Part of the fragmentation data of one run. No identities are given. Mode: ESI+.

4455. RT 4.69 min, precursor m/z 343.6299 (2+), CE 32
strong (>30%): 201.1236
medium (5-30%): 85.0287 86.0966 87.0553 88.0394 110.0716 130.0656 141.1033 156.1018 159.0915 183.1124 229.1187 305.5990
weak (<5%): 66.9773 84.0810 109.0643 157.0511 202.1288 253.0911 282.5971

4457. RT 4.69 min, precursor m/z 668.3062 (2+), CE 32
strong (>30%): 110.0709 129.1017 141.0657 187.0708 193.0812 216.0983 668.3135
medium (5-30%): 101.0708 102.0542 106.0492 159.0766 187.1075 239.1510 651.2984 660.3135 928.4453

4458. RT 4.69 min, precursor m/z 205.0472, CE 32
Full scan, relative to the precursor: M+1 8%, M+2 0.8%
strong (>30%): 146.0604 188.0699 190.9967 205.0473
medium (5-30%): 130.1402 144.0821 161.8714 172.9853 186.9988

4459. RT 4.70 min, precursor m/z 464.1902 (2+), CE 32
strong (>30%): 72.0808 86.0965 405.6495 414.6562 455.1852 455.6839 464.1891
medium (5-30%): 70.0652 84.0444 84.0810 110.0718 226.1035 283.6147 339.1338 342.1573 348.1405 350.1364 396.6458 399.6667 406.1510 425.8694 638.2984

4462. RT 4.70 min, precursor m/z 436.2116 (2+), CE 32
strong (>30%): 72.0808 129.1023 337.1500 355.1608
medium (5-30%): 84.0444 84.0807 101.0712 118.0865 181.0609 226.1183 227.0650 239.1503 240.1348 244.1284 284.0878 361.2058 372.1945 383.1569 471.2572 472.2414 489.2678 754.3417

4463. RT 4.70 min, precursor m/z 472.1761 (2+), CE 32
strong (>30%): 72.0809 84.0447 84.0808 110.0720 129.1023 454.1671 463.1724
medium (5-30%): 70.0291 102.0552 118.0865 155.0809 240.1345 311.0813 347.1256 349.1208 355.1636 384.6520 404.6358 411.6568 413.6367 454.6685 463.6674

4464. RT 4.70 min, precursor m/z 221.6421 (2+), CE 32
strong (>30%): 70.0653 116.0707 197.1033 214.1306
medium (5-30%): 84.9599 86.0964 104.1076 112.0864 121.0646 137.0464 138.0666 155.0819 161.0110 161.9607 189.0436 193.0148 198.1065 204.1235 208.9800 215.1348 299.2202 327.2149

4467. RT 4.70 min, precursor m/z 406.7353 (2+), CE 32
strong (>30%): 72.0808 84.0808 129.1024 384.7387
medium (5-30%): 65.2596 67.5723 70.0652 73.9669 86.0962 110.0715 112.0879 112.1115 186.1233 385.2372 501.7648 713.1783 776.8599

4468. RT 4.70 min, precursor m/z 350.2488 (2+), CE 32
strong (>30%): 72.0809 84.0804 98.0964 176.0914 281.2220 332.2382 341.2455
medium (5-30%): 81.0696 86.0959 98.0832 110.0963 158.0821 221.1500 280.7149 281.7245 302.2239 336.9254 341.7423 350.2448 404.0328 461.3310 506.3902

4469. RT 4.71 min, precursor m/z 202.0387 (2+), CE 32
strong (>30%): 86.0972 106.0174 112.1128 129.0209 148.1087 160.0149 173.9854 174.0504 217.1915 310.9610

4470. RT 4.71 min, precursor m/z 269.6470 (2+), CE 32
strong (>30%): 81.0700 84.0809 112.1122 251.7035 260.7094 261.2108
medium (5-30%): 58.0654 98.0967 99.0806 129.1389 174.1378 202.6663 211.1804 214.1699 221.1521 242.7002 252.2061 260.2169 293.2238 409.3046 421.3516 480.3787

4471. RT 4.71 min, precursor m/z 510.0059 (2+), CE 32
strong (>30%): 84.0808 110.0714 129.1025
medium (5-30%): 84.0445 86.0965 101.0714 105.0665 156.0772 166.0610 181.0607 195.0888 234.1255 251.1498 460.2803 481.7388 481.9880 501.2456 505.7496 506.0139 509.9990 596.2896 596.6262

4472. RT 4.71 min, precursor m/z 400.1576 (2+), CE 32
strong (>30%): 84.0807 110.0716 129.1027
medium (5-30%): 72.0805 86.0965 87.3256 118.8610 390.7087

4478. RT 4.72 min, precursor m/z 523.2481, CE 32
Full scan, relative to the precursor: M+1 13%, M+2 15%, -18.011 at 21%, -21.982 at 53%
strong (>30%): 273.1186 523.2480
weak (<5%): 110.0716 216.0487

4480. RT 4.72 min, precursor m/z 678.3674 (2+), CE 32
strong (>30%): 678.3681
medium (5-30%): 110.0714 129.1024 130.0500 147.0765 201.1235 229.1187 234.1082 266.1614 343.1609 414.1984 669.8572
weak (<5%): 186.0876 217.0817 230.1525 251.1502 561.8170 564.3069 605.3333 669.3607 692.3917 829.4531

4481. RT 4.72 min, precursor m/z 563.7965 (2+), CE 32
strong (>30%): 84.0445 84.0809 106.0500 110.0715 129.1023 217.0817 260.1240 563.7961 678.3261
medium (5-30%): 87.0554 101.0711 141.0668 141.1022 169.0979 186.0877 187.0712 199.0715 212.1028 226.1557 554.2587 554.5049 678.6594

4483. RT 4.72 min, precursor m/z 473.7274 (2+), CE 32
strong (>30%): 72.0809 102.0550 129.1023 141.0659 159.0766 187.0717
medium (5-30%): 84.0445 84.0808 96.0445 101.0711 118.0864 124.0395 226.1187 239.1503 240.1340 244.1299 272.1241 355.1617 361.2078 380.6952 489.2679 760.3828

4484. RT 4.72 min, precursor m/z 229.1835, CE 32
strong (>30%): 86.0964 116.0707
medium (5-30%): 70.0653
weak (<5%): 69.0699

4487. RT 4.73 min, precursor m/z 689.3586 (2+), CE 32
strong (>30%): 689.3599
medium (5-30%): 110.0714 129.1024 201.1236 876.3963 876.8952
weak (<5%): 130.0501 147.0767 183.1132 229.1182 256.0885 343.1596 414.1968 575.3016 584.6053 584.9327 631.8439 680.3506 680.8463 714.3751 851.4361 877.3912

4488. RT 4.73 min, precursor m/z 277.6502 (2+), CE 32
strong (>30%): 74.0601 84.0444 110.0715 116.0705 120.0811 129.1387 157.1520 166.0867 231.1112
medium (5-30%): 56.0499 70.0655 85.0285 112.1125 142.1233 148.6393 157.6533 161.0931 203.2244 205.1235 251.1525 338.1816 453.2454

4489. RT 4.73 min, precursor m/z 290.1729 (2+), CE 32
strong (>30%): 85.0286 110.0718 218.8686 226.1591 235.1645 244.1692 267.1703
medium (5-30%): 50.7913 70.0655 85.0639 111.4232 119.4209 244.0807 515.0824

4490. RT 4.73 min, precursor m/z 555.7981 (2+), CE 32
strong (>30%): 84.0445 110.0714 129.1025 130.0500 147.0768 201.1236 555.7947
medium (5-30%): 84.0808 86.0967 87.0550 101.0711 102.0547 112.1120 129.1371 136.0757 141.0652 141.1018 159.0767 186.1236 547.2865 659.0120 725.3586

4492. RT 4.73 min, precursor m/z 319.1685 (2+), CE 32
strong (>30%): 84.0442 110.0713 120.0810 246.1538 296.1725
medium (5-30%): 70.0650 72.0810 85.0286 86.0964 130.0497 156.0763 218.1581 218.8681 220.8845 232.1569 255.1608 269.1561 274.1879 287.1690 292.1567 296.6744 454.2657

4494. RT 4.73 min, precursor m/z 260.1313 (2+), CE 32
strong (>30%): 74.0602 81.0704 84.0813 110.0718 112.1124 183.9125 213.9228 213.9625 227.9383 251.7047 301.1333
medium (5-30%): 56.0495 58.0657 84.0445 185.9294 203.9390 219.8759 242.6991 250.7024 409.3103 418.2039 445.1302

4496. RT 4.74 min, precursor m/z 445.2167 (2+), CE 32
strong (>30%): 72.0808 84.0444 129.1022 355.1602
medium (5-30%): 84.0811 101.0715 102.0558 110.0714 118.0867 181.0627 226.1176 233.1127 239.1519 240.1353 284.0877 337.1501 361.2091 383.1566 445.2139 472.2419 489.2673 754.3376

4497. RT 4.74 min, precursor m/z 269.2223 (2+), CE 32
strong (>30%): 81.0700 112.1123 260.7096 269.2225
medium (5-30%): 58.0654 84.0808 98.0969 99.0805 129.1388 202.6674 211.1796 214.1686 221.1561 242.6962 251.7033 252.2055 260.2149 261.2112 293.2235 409.3081 421.3513 480.3726

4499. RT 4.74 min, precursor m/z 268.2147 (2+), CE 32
strong (>30%): 81.0699 84.0807 99.0804 112.1122 201.6590 210.1727 259.7034 268.2141
medium (5-30%): 58.0655 98.0964 129.1391 173.1303 202.1603 210.6732 219.1362 250.6969 259.2097 260.2033 260.7084 291.2070 345.2537 419.3380

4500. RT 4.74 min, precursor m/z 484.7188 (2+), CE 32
strong (>30%): 159.0766 484.7186
medium (5-30%): 72.0809 84.0445 84.0808 102.0551 124.0394 129.1022 141.0659 187.0715 324.0808 324.1662 391.6873 426.1801 435.1868 435.6919 568.2706 667.3375 782.3633
weak (<5%): 96.0454 550.2589 683.3059

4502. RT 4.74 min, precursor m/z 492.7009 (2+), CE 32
strong (>30%): 72.0809 443.1665 492.7016
medium (5-30%): 70.0654 84.0446 84.0809 102.0550 129.1026 141.0659 159.0765 187.0724 187.1434 226.1017 283.6172 342.1561 350.1346 376.6520 399.6693 434.1605 443.6689 645.8196 646.3218

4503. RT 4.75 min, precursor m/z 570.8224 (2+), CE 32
strong (>30%): 110.0715 201.1237 570.8227
medium (5-30%): 84.0809 86.0966 129.1024 130.0863 147.1130 229.1189 248.1568 266.1617 343.1594 349.2071 414.1994 456.7673 561.8158 562.3148 614.3683
weak (<5%): 87.0554 141.1024 186.0889 727.4582

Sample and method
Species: Homo sapiens
Acquired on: Thermo Q Exactive HF-X Orbitrap
Clinical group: normal semen quality
Material: seminal plasma
Birth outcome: Not-live birth
Sample: seminal quality: NSQ
Project: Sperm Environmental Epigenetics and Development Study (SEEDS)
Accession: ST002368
